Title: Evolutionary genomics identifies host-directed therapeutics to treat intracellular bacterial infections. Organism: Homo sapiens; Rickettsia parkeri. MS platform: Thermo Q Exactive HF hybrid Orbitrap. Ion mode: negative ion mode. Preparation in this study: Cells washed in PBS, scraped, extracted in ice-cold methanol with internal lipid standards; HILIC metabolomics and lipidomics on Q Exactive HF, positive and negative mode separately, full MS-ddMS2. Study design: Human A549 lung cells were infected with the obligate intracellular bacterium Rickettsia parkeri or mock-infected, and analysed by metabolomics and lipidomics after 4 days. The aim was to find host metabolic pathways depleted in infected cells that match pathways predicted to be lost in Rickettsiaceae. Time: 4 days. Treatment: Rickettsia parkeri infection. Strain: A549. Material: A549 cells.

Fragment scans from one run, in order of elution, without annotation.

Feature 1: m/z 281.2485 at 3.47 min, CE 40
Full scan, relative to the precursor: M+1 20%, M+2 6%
70.3102 1
281.2483 100

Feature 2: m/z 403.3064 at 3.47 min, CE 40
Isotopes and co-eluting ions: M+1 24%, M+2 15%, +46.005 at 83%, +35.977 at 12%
50.0358 38
180.1643 32
301.7898 72
403.3065 100

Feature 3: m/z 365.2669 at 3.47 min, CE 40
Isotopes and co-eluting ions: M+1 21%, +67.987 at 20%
59.0126 16
80.0218 1
118.9757 1
197.1438 1
207.2216 1
283.2640 100
301.8013 4
317.0572 1
321.3155 2
365.2657 30

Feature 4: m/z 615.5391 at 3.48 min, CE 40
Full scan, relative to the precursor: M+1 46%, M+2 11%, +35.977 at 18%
61.9871 2
80.9741 2
225.7627 2
283.2641 100
301.7785 3
344.1305 2

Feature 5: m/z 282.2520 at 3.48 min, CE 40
53.2476 2
70.3587 3
78.3439 3
163.6588 2
215.3674 3
282.2520 100

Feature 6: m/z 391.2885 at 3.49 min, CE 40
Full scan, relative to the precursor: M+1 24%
59.0125 100
301.7714 2
301.8082 1
331.2660 2

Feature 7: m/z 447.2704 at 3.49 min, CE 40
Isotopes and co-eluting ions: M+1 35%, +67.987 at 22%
59.0126 53
141.0164 22
283.2645 100
301.7700 14
301.8096 9
303.0775 6
365.2168 5
365.2670 86

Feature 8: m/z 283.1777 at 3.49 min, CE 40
283.2642 100
283.3372 1

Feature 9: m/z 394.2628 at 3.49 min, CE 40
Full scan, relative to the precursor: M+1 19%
59.0127 5
61.9870 100
110.8982 4
301.7981 15

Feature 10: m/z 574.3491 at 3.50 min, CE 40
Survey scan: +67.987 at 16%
61.9873 6
78.9579 78
103.8645 4
122.0004 5
140.0101 8
159.1407 4
196.0376 27
297.9899 5
301.7787 10
301.8127 5
316.6764 5
322.3841 5
472.5289 5
492.3460 100
568.3065 4

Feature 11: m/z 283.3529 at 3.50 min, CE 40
283.1888 1
283.2642 100

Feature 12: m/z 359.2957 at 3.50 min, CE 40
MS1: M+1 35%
59.0126 6
76.9460 3
93.0460 3
192.2124 3
299.1278 4
301.7817 11
331.2674 3
359.2957 100

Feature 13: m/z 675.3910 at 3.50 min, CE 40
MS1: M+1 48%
61.9871 100
82.0482 3
140.8487 4
301.7734 4
637.9837 4

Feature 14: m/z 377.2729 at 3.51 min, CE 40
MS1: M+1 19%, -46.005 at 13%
121.9186 50
276.0810 49
301.7927 100

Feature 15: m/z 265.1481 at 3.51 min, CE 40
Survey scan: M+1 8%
96.9590 100
142.8993 2
265.1479 94

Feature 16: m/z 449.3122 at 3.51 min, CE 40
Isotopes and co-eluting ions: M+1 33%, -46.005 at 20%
171.0471 73
287.7540 57
301.7824 100
303.8555 63

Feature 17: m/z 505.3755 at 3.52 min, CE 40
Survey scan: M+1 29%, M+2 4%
59.0125 100
90.9436 3
246.0156 3
259.7660 3
301.7791 3
445.3561 8

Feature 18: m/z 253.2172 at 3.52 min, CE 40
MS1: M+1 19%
85.8782 1
253.2171 100

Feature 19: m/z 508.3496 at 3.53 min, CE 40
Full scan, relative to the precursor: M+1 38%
61.9870 100
150.8892 14
170.0952 14
301.7883 32
353.2162 16

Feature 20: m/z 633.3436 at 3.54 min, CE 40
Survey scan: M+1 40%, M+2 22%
61.9871 100
78.0211 7
160.8026 7
301.7997 13
327.9186 7
343.2161 6

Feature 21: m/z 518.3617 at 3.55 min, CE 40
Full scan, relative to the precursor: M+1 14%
73.9049 19
78.9579 100
80.0480 22
123.0840 21
175.9971 20
196.0376 41
331.3572 21
518.3615 94

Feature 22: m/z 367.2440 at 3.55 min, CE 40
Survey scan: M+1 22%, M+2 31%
113.9052 27
243.2558 35
301.7716 100
301.8128 71

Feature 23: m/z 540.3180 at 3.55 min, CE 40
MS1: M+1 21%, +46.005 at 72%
50.4205 22
51.3208 20
61.2335 25
95.8480 23
129.2655 21
129.5316 24
220.4797 22
239.3123 24
301.7854 33
335.1789 25
339.3262 100

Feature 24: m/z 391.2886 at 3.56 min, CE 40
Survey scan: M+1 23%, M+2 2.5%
59.0125 100
309.2805 12
331.2679 2
391.2834 3

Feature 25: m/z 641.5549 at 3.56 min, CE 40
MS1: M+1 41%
61.9868 9
65.0204 7
66.0748 7
89.0133 7
92.0057 7
154.1874 7
185.2094 7
301.7953 10
309.2798 100
396.7346 8
612.4540 8

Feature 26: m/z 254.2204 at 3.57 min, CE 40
51.0315 7
86.0229 8
107.4519 8
121.3068 7
211.4423 8
254.2208 100

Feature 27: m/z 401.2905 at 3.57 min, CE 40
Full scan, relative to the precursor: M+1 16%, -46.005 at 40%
53.0065 45
56.9324 30
213.9180 33
234.8803 36
301.7993 100
380.3543 44

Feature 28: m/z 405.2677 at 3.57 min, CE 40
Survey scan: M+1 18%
59.0125 25
67.0429 16
301.8025 30
309.2807 100
325.8465 21
342.9283 19

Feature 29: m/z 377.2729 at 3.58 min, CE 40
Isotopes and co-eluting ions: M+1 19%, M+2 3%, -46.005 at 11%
71.0028 19
101.8627 25
240.9476 21
248.1329 22
301.7979 36
309.2812 100
361.0022 28

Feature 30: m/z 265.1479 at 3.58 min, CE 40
96.9590 100
242.0058 4
265.1479 91

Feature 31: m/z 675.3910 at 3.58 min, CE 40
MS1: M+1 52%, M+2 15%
57.9066 4
61.9870 100
301.8055 7
536.3912 6

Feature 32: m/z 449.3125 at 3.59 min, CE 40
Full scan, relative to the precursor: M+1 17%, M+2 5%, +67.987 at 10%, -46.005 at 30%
63.9851 70
224.2370 87
301.7905 100
337.1947 79
337.2391 87
395.7945 99

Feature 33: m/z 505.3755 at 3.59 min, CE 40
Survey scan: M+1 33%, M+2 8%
59.0125 100
64.0314 4
301.8084 6
445.3537 8

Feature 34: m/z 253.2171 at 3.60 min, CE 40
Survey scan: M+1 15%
67.0987 1
253.2173 100

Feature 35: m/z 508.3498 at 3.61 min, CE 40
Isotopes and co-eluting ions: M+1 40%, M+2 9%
59.0126 19
61.9870 100
67.9507 18
301.7793 73

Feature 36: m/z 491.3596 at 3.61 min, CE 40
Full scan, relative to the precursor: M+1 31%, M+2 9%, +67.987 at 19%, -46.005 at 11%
56.0250 29
126.0795 37
265.1134 34
301.7876 100

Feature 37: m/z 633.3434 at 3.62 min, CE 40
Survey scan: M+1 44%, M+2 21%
50.0337 5
52.9357 5
61.9870 100
298.8258 5
301.7943 28
395.7703 6
406.0090 6
490.6871 6

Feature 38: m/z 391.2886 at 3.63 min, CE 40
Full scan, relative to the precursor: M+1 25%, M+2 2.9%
59.0126 100
301.7831 2
309.2802 5
331.2686 1
391.2853 1

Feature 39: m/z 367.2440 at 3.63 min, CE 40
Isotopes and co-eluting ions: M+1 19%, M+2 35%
83.0769 39
95.9874 38
117.9434 33
301.7971 100

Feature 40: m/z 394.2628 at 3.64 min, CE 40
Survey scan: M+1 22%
59.0130 10
61.9871 100
74.9142 10
127.0883 8
197.8924 9
297.9571 9
301.7699 22
301.8119 25
326.3461 10

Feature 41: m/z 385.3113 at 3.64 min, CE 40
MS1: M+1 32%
197.9590 3
228.1594 3
272.0550 3
301.7947 17
342.7450 3
385.3109 100

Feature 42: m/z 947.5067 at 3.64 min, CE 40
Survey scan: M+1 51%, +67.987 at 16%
65.9584 7
78.9580 7
86.9688 5
283.2442 24
301.7778 8
327.2335 100
333.8705 6
785.9362 6
820.5266 6
833.8533 6
865.5073 65
922.3048 6

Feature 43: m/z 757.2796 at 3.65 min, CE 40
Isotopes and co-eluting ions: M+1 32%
61.9871 100
301.7721 22
301.8132 13
685.8105 9

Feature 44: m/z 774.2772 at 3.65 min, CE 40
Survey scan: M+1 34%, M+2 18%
79.9562 4
96.9590 100
154.8262 3
163.9674 3
301.7686 4
301.8038 4
351.1663 3
545.1042 3

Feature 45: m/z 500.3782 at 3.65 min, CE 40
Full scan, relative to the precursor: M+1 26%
50.0526 3
79.9562 20
80.9641 4
106.9801 4
138.9883 3
203.1799 3
250.0921 2
301.7736 5
301.8126 5
500.3779 100

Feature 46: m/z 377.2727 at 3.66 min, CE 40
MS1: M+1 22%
168.0089 43
173.8985 43
175.8420 51
236.8137 40
301.7807 100

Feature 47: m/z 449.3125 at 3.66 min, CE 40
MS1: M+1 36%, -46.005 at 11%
55.9291 76
110.9473 81
127.0707 83
221.1733 77
301.8001 100

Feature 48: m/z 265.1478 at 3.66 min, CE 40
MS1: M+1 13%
66.9010 3
71.0557 3
96.9588 100
265.1476 93

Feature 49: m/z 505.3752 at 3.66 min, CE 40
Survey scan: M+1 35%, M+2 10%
59.0126 100
70.9372 3
95.8673 2
301.8022 3
331.9915 2
445.3538 8
503.7573 3

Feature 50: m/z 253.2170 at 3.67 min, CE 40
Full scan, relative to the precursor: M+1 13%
231.2003 2
253.2172 100

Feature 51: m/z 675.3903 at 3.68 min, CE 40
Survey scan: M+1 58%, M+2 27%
61.9870 100
176.9431 4
266.2240 5
301.7870 7
360.8920 4
531.7004 5
601.9663 4
